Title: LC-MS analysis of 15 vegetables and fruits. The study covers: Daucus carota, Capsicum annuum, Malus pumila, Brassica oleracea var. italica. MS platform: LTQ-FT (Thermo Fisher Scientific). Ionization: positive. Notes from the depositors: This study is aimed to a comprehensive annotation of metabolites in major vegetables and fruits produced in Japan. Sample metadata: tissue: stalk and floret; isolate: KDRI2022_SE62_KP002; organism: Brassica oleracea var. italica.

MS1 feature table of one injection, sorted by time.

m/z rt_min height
366.336 77.06 5.5e4
329.005 77.06 1.9e4
327.008 77.06 1.8e4
464.276 77.06 9.6e3
506.324 77.14 2.4e4
390.303 77.14 7.8e3
293.211 77.21 8.0e3
376.288 77.29 1.5e4
852.353 77.29 7.6e3
440.277 77.34 3.2e4
433.235 77.40 1.3e4
658.329 77.40 1.2e4
673.221 77.74 1.1e5
540.307 77.74 1.1e5
614.737 77.74 1.1e5
675.748 77.74 1.1e5
612.644 77.74 8.3e4
748.641 77.74 6.6e4
1039.672 77.74 6.5e4
964.823 77.74 5.7e4
674.482 77.74 5.2e4
830.599 77.74 5.1e4
610.566 77.74 4.5e4
615.787 77.74 4.5e4
278.639 77.74 4.0e4
518.524 77.74 3.8e4
103.667 77.74 3.6e4
562.951 77.74 3.6e4
751.765 77.74 3.5e4
518.122 77.74 3.3e4
831.621 77.74 3.2e4
518.096 77.74 3.0e4
518.045 77.74 2.7e4
351.253 77.74 2.2e4
518.020 77.74 1.9e4
517.969 77.74 1.6e4
677.018 77.82 1.3e5
803.942 77.82 1.1e5
750.201 77.82 9.0e4
795.957 77.82 7.1e4
